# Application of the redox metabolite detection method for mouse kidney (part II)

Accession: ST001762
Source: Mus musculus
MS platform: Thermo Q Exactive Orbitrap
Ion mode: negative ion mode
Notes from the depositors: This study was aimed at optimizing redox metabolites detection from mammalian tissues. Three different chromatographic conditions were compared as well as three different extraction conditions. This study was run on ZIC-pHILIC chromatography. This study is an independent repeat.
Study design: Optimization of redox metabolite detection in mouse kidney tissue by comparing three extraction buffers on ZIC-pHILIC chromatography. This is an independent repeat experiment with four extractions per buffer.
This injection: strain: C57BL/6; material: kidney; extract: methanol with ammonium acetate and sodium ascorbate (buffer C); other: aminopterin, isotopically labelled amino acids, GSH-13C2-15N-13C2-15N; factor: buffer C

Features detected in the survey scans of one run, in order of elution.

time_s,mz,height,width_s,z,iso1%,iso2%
118,267.196,1.9e5,8,-,-,-
118,236.096,1.8e5,4,-,-,-
118,284.259,1.7e5,6,-,-,-
118,460.674,1.6e5,4,-,-,-
118,528.273,1.5e5,13,-,-,-
118,349.203,1.5e5,9,-,-,-
118,650.369,1.5e5,16,-,-,-
118,298.247,1.5e5,9,-,-,-
118,333.171,1.2e5,12,-,-,-
119,310.112,2.5e5,10,-,-,-
119,265.157,2.4e5,6,-,-,-
119,315.197,9.3e4,9,-,-,-
120,524.299,6.1e5,14,-,-,-
120,621.307,4.9e5,13,1,44,-
120,544.268,4.7e5,14,-,-,-
120,235.170,3.6e5,13,-,-,-
120,313.239,3.4e5,13,-,-,-
120,205.160,3.3e5,6,-,-,-
120,299.202,3.2e5,8,-,-,-
120,254.176,3.2e5,9,-,-,-
120,796.566,3.1e5,6,-,-,-
120,855.595,2.9e5,7,-,-,-
120,221.155,2.8e5,12,-,-,-
120,335.223,2.7e5,6,-,-,-
120,572.294,2.6e5,12,-,-,-
120,608.358,2.3e5,12,-,-,-
120,620.395,2.3e5,15,-,-,-
120,223.028,2.1e5,4,-,-,-
120,652.385,2.0e5,8,-,-,-
120,617.477,1.9e5,31,-,-,-
120,256.191,1.8e5,6,-,-,-
120,666.365,1.8e5,10,-,-,-
120,377.071,1.6e5,4,-,-,-
120,235.134,1.5e5,6,-,-,-
120,674.407,1.5e5,16,1,61,-
120,94.732,1.4e5,9,-,-,-
120,242.122,1.4e5,6,-,-,-
120,386.128,1.4e5,9,-,-,-
120,654.364,1.3e5,9,-,-,-
120,690.403,1.2e5,9,-,-,-
120,622.337,1.2e5,7,-,-,-
120,84.842,1.2e5,6,-,-,-
120,645.302,1.2e5,7,-,-,-
120,282.208,1.2e5,10,-,-,-
120,592.362,1.1e5,17,-,-,-
120,296.187,1.1e5,7,-,-,-
120,319.155,1.1e5,7,-,-,-
120,673.485,1.0e5,4,-,-,-
120,376.252,9.3e4,9,-,-,-
120,510.320,8.6e4,3,-,-,-
120,365.197,8.5e4,6,-,-,-
121,385.224,4.4e5,10,-,-,-
121,597.305,1.9e5,14,1,25,-
121,351.219,1.4e5,14,-,-,-
121,223.134,1.3e5,19,-,-,-
121,568.269,3.3e5,9,1,25,-
121,238.145,3.3e5,8,-,-,-
121,267.160,3.2e5,9,-,-,-
121,626.370,3.0e5,13,-,-,-
121,230.122,2.3e5,5,-,-,-
121,307.155,2.2e5,10,-,-,-
121,580.364,2.2e5,15,1,43,-
121,816.544,2.1e5,12,-,-,-
121,255.160,2.1e5,6,-,-,-
121,266.140,1.8e5,6,-,-,-
121,298.112,1.7e5,7,-,-,-
121,219.139,1.6e5,7,-,-,-
121,250.145,1.6e5,8,-,-,-
121,636.390,1.5e5,13,-,-,-
121,283.155,1.3e5,6,-,-,-
121,330.135,1.2e5,8,-,-,-
121,367.213,1.2e5,9,-,-,-
121,606.379,1.2e5,6,-,-,-
121,113.024,1.1e5,12,-,-,-
121,664.421,1.0e5,6,-,-,-
121,680.382,9.4e4,4,-,-,-
121,668.379,9.1e4,4,-,-,-
121,356.172,8.5e4,13,-,-,-
121,682.396,8.1e4,6,-,-,-
121,302.991,8.0e4,4,-,-,-
121,694.397,7.8e4,6,-,-,-
121,281.176,7.8e4,4,-,-,-
121,325.202,7.7e4,7,-,-,-
121,618.382,7.1e4,3,-,-,-
122,501.282,4.7e5,13,-,-,-
122,616.474,4.1e5,32,-,-,-
122,296.133,3.4e5,7,-,-,-
122,595.289,2.7e5,13,-,-,-
122,243.196,2.3e5,9,-,-,-
122,614.458,2.0e5,16,-,-,-
122,348.149,1.3e5,7,-,-,-
122,660.426,1.1e5,17,-,-,-
123,193.123,5.4e5,13,-,-,-
123,228.160,3.7e5,8,-,-,-
123,213.150,3.1e5,7,-,-,-
123,261.149,2.8e5,15,-,-,-
123,195.139,2.7e5,9,-,-,-
123,640.349,2.7e5,18,1,38,-
123,183.139,2.7e5,9,-,-,-
123,165.129,2.5e5,7,-,-,-
123,287.143,2.2e5,8,-,-,-
123,197.118,2.1e5,6,-,-,-
123,247.134,1.7e5,6,-,-,-
123,240.106,1.6e5,5,-,-,-
123,525.302,1.6e5,12,-,-,-
123,75.009,1.5e5,31,-,-,-
123,303.160,1.4e5,6,-,-,-
123,305.176,1.4e5,7,-,-,-
123,488.359,1.2e5,12,-,-,-
123,261.007,1.2e5,7,-,-,-
123,260.096,1.1e5,9,-,-,-
123,297.128,1.1e5,7,-,-,-
123,482.289,1.0e5,9,-,-,-
123,620.359,9.3e4,14,-,-,-
123,345.149,8.7e4,9,-,-,-
123,450.207,8.5e4,5,-,-,-
123,566.348,8.2e4,16,-,-,-
123,352.159,8.0e4,4,-,-,-
123,643.319,7.7e4,6,-,-,-
123,566.204,7.1e4,4,-,-,-
124,240.160,4.9e5,8,-,-,-
124,462.299,2.9e5,15,1,35,-
124,634.375,2.6e5,16,1,59,-
124,427.213,2.5e5,9,1,26,-
124,343.260,2.3e5,9,-,-,-
124,496.268,1.7e5,13,1,48,35
124,571.346,1.2e5,15,-,-,-
124,433.236,6.7e5,15,-,-,-
124,476.279,6.4e5,13,1,20,-
124,209.118,4.4e5,13,-,-,-
124,185.118,3.8e5,10,-,-,-
124,258.117,3.6e5,10,-,-,-
124,270.171,3.4e5,10,-,-,-
124,371.208,3.4e5,8,-,-,-
124,606.342,2.9e5,13,-,-,-
124,594.342,2.9e5,12,1,45,-
124,273.128,2.7e5,6,-,-,-
124,578.347,2.5e5,16,-,-,-
124,216.106,2.3e5,9,-,-,-
124,252.160,2.1e5,6,-,-,-
124,211.134,2.1e5,13,-,-,-
124,253.145,2.0e5,12,-,-,-
124,272.187,1.8e5,8,-,-,-
124,236.078,1.8e5,6,-,-,-
124,459.251,1.7e5,17,-,-,-
124,602.311,1.5e5,13,-,-,-
124,648.391,1.5e5,9,-,-,-
124,281.140,1.4e5,21,-,-,-
124,153.992,1.3e5,7,-,-,-
124,211.170,1.3e5,6,-,-,-
124,71.014,1.2e5,6,-,-,-
124,391.213,1.2e5,12,-,-,-
124,240.168,1.2e5,7,-,-,-
124,360.113,1.0e5,6,-,-,-
124,314.143,9.5e4,10,-,-,-
124,502.283,9.0e4,5,-,-,-
124,568.327,8.9e4,4,-,-,-
124,599.374,8.7e4,7,-,-,-
124,596.293,8.4e4,7,-,-,-
124,664.385,8.2e4,6,-,-,-
124,465.319,7.2e4,6,-,-,-
125,571.290,6.0e5,14,-,-,-
125,436.284,5.4e5,15,1,17,-
125,151.040,5.3e5,16,-,-,-
125,213.103,5.0e5,10,-,-,-
125,453.282,4.8e5,16,-,-,-
125,225.113,2.9e5,18,-,-,-
125,187.134,2.5e5,12,-,-,-
125,526.284,1.8e5,10,-,-,-
125,224.129,1.7e5,6,-,-,-
125,277.144,1.6e5,19,-,-,-
125,484.328,1.5e5,13,1,42,-
125,280.059,1.5e5,6,-,-,-
125,239.129,1.5e5,21,-,-,-
125,105.936,1.4e5,9,-,-,-
125,481.236,1.4e5,10,-,-,-
125,438.299,1.3e5,13,-,-,-
125,627.373,1.3e5,10,-,-,-
125,349.003,1.2e5,4,-,-,-
125,508.327,1.2e5,16,-,-,-
125,369.149,1.1e5,6,-,-,-
125,285.207,1.0e5,7,-,-,-
125,376.144,9.5e4,6,-,-,-
125,642.488,9.2e4,13,-,-,-
125,569.367,8.5e4,9,-,-,-
125,699.500,7.2e4,3,-,-,-
125,621.399,7.1e4,16,-,-,-
127,570.343,3.3e5,16,-,-,-
127,464.315,2.7e5,18,-,-,-
127,612.391,1.7e5,9,1,37,-
127,239.165,5.6e5,12,-,-,-
127,494.326,3.6e5,16,1,31,-
127,316.042,3.5e5,9,-,-,-
127,486.344,3.3e5,12,1,33,-
127,438.271,3.3e5,15,1,18,-
127,436.256,2.3e5,16,-,-,-
127,559.335,2.3e5,17,-,-,-
127,221.118,2.1e5,17,-,-,-
127,434.240,2.1e5,12,-,-,-
127,457.235,1.9e5,16,-,-,-
127,315.138,1.9e5,9,-,-,-
127,277.108,1.7e5,10,-,-,-
127,598.373,1.7e5,13,-,-,-
127,215.165,1.6e5,13,-,-,-
127,318.039,1.2e5,6,-,-,-
127,327.218,9.4e4,10,-,-,-
127,461.267,9.3e4,6,-,-,-
127,579.351,9.3e4,6,-,-,-
127,607.346,8.9e4,13,-,-,-
127,246.117,8.5e4,6,-,-,-
127,241.108,8.2e4,4,-,-,-
127,460.283,8.2e4,10,-,-,-
127,466.294,8.1e4,4,-,-,-
127,609.363,7.9e4,4,-,-,-
127,284.096,7.5e4,6,-,-,-
128,227.129,1.5e5,32,-,-,-
128,313.123,4.8e5,10,1,11,-
128,460.328,4.2e5,15,-,-,-
128,270.117,4.0e5,8,-,-,-
128,554.311,3.4e5,15,-,-,-
128,167.108,3.3e5,9,-,-,-
128,372.197,2.8e5,9,1,29,-
128,463.283,2.4e5,15,-,-,-
128,207.103,2.2e5,20,-,-,-
128,343.192,2.1e5,9,-,-,-
128,564.368,1.9e5,15,-,-,-
128,163.113,1.8e5,16,-,-,-
128,191.108,1.8e5,25,-,-,-
128,181.087,1.7e5,9,-,-,-
128,464.279,1.5e5,4,-,-,-
128,137.097,1.5e5,15,-,-,-
128,318.662,1.4e5,6,-,-,-
128,587.367,1.3e5,13,-,-,-
128,212.129,1.3e5,10,-,-,-
128,149.097,1.1e5,17,-,-,-
128,610.375,1.1e5,12,-,-,-
128,570.378,1.0e5,15,-,-,-
128,387.203,9.8e4,6,-,-,-
128,550.314,8.8e4,7,-,-,-
128,556.270,8.3e4,12,-,-,-
128,341.197,8.0e4,3,-,-,-
129,543.350,3.6e5,16,-,-,-
129,458.312,9.8e4,9,-,-,-
130,155.108,6.5e5,16,-,-,-
130,221.082,4.6e5,8,-,-,-
130,279.124,3.0e5,19,-,-,-
130,153.092,3.0e5,17,-,-,-
130,327.139,2.8e5,9,1,21,-
130,225.124,2.5e5,8,-,-,-
130,431.218,2.2e5,15,-,-,-
130,540.330,1.9e5,13,1,47,-
130,151.076,1.7e5,25,-,-,-
130,578.310,1.7e5,15,1,40,-
130,796.566,1.5e5,12,-,-,-
130,223.098,1.5e5,25,-,-,-
130,219.103,1.4e5,6,-,-,-
130,822.582,1.3e5,51,-,-,-
130,369.313,1.3e5,13,-,-,-
130,255.066,1.3e5,8,-,-,-
130,237.113,1.2e5,23,-,-,-
130,450.263,1.2e5,10,-,-,-
130,88.004,1.1e5,6,-,-,-
130,454.284,1.1e5,10,-,-,-
130,432.297,9.9e4,13,-,-,-
130,217.018,9.8e4,7,-,-,-
130,290.143,9.5e4,4,-,-,-
130,468.250,9.5e4,9,-,-,-
130,518.325,9.1e4,4,-,-,-
130,451.267,9.0e4,6,-,-,-
130,482.315,8.7e4,7,-,-,-
130,227.165,8.1e4,4,-,-,-
130,337.166,7.6e4,7,-,-,-
130,287.198,7.1e4,6,-,-,-
131,333.008,2.9e5,7,-,-,-
131,290.117,1.3e5,13,-,-,-
131,198.114,7.3e5,10,-,-,-
131,301.158,6.7e5,10,1,21,-
131,144.111,3.7e5,12,-,-,-
131,412.117,3.5e5,9,1,19,34
131,177.092,2.9e5,185,-,-,-
131,127.113,2.4e5,7,-,-,-
131,210.114,2.3e5,9,-,-,-
131,395.257,2.0e5,16,1,31,-
131,568.363,2.0e5,13,-,-,-
131,879.600,1.7e5,10,-,-,-
131,385.144,1.5e5,9,-,-,-
131,297.135,1.4e5,12,-,-,-
131,135.045,1.4e5,22,-,-,-
131,225.150,1.2e5,6,-,-,-
131,461.332,1.2e5,10,-,-,-
131,896.604,1.1e5,15,-,-,-
131,197.118,1.1e5,15,-,-,-
131,295.119,1.1e5,10,-,-,-
131,145.051,9.2e4,16,-,-,-
131,353.201,8.8e4,3,-,-,-
131,84.843,8.5e4,16,-,-,-
131,421.273,8.2e4,3,-,-,-
131,474.689,7.7e4,4,-,-,-
132,254.086,2.2e5,10,-,-,-
132,398.328,1.1e5,17,-,-,-
132,555.315,7.8e4,15,-,-,-
133,257.096,3.6e5,8,-,-,-
133,143.071,1.9e5,15,-,-,-
133,226.181,1.4e5,22,-,-,-
133,274.112,1.0e5,7,-,-,-
133,229.144,9.8e4,13,-,-,-
133,285.171,9.1e4,6,-,-,-
133,250.064,8.6e4,10,-,-,-
133,407.221,8.2e4,9,-,-,-
133,471.312,7.3e4,12,-,-,-
134,270.080,5.5e5,9,1,19,-
134,395.054,5.6e5,10,1,23,26
134,242.140,5.3e5,9,-,-,-
134,141.092,4.0e5,13,-,-,-
134,200.075,2.5e5,10,-,-,-
134,177.034,2.4e5,25,-,-,-
134,114.936,1.9e5,73,-,-,-
134,303.138,1.6e5,10,-,-,-
134,222.081,1.1e5,7,-,-,-
134,239.048,1.0e5,7,-,-,-
134,138.020,9.0e4,7,-,-,-
134,763.515,8.8e4,7,-,-,-
134,213.150,8.6e4,9,-,-,-
134,301.123,7.3e4,6,-,-,-
134,291.124,7.1e4,22,-,-,-
136,169.087,2.3e5,34,-,-,-
136,155.071,1.6e5,19,-,-,-
136,361.203,1.5e5,9,1,10,-
136,305.161,9.8e4,7,-,-,-
136,243.081,8.9e4,7,-,-,-
136,639.399,8.4e4,17,-,-,-
137,233.075,1.3e5,12,-,-,-
137,255.124,7.7e4,22,-,-,-
137,187.007,7.0e5,9,-,-,-
137,245.096,6.2e5,7,-,-,-
137,256.155,3.1e5,10,-,-,-
137,188.075,3.0e5,9,-,-,-
137,249.070,2.4e5,15,-,-,-
137,125.097,2.2e5,10,-,-,-
137,139.077,2.0e5,20,-,-,-
137,277.156,1.8e5,9,-,-,-
137,240.124,1.6e5,9,-,-,-
137,142.100,1.6e5,6,-,-,-
137,199.134,1.6e5,20,-,-,-
137,359.187,1.2e5,9,-,-,-
137,88.004,1.2e5,172,-,-,-
137,96.985,9.2e4,12,-,-,-
137,254.013,9.1e4,7,-,-,-
137,285.207,9.0e4,6,-,-,-
137,90.971,8.8e4,6,-,-,-
137,331.141,8.2e4,10,-,-,-
137,890.561,8.2e4,7,-,-,-
137,286.166,7.7e4,7,-,-,-
137,373.151,7.6e4,7,-,-,-
137,335.223,7.4e4,7,-,-,-
138,341.281,4.0e5,12,1,21,-
138,514.285,1.1e5,12,1,16,-
139,207.058,1.3e5,9,-,-,-
139,782.503,1.2e5,9,-,-,-
139,309.065,1.1e5,6,-,-,-
139,345.207,1.0e5,18,-,-,-
139,246.992,1.0e5,7,-,-,-
139,99.045,9.8e4,12,-,-,-
139,298.979,9.3e4,9,-,-,-
139,173.118,8.8e4,7,-,-,-
139,137.061,8.5e4,16,-,-,-
139,320.151,8.2e4,7,-,-,-
140,247.055,7.6e4,8,-,-,-
140,252.043,4.3e5,7,1,16,30
140,239.092,3.0e5,10,-,-,-
140,243.171,2.7e5,7,-,-,-
140,159.103,2.7e5,16,-,-,-
140,254.140,2.6e5,10,-,-,-
140,256.065,2.4e5,10,-,-,-
140,328.990,1.4e5,9,-,-,-
140,327.102,1.2e5,9,-,-,-
140,390.124,1.2e5,6,-,-,-
140,102.056,1.2e5,29,-,-,-
140,208.054,1.2e5,7,-,-,-
140,385.187,9.8e4,9,-,-,-
140,806.596,9.3e4,9,-,-,-
140,252.080,8.6e4,12,-,-,-
140,240.160,8.2e4,4,-,-,-
140,123.045,7.8e4,6,-,-,-
141,228.160,1.5e5,9,-,-,-
141,390.171,8.7e4,9,-,-,-
141,184.098,4.8e5,15,-,-,-
141,268.155,3.6e5,7,-,-,-
141,136.040,2.5e5,10,-,-,-
141,344.081,2.3e5,7,-,-,-
141,170.028,2.2e5,12,-,-,-
141,113.061,2.1e5,28,-,-,-
141,272.096,1.9e5,9,-,-,-
141,107.050,1.6e5,19,-,-,-
141,218.049,1.1e5,9,-,-,-
141,238.128,1.0e5,13,-,-,-
143,379.059,3.0e5,7,1,15,19
143,185.028,2.8e5,7,-,-,-
143,311.081,2.7e5,7,1,6,44
143,127.076,1.6e5,22,-,-,-
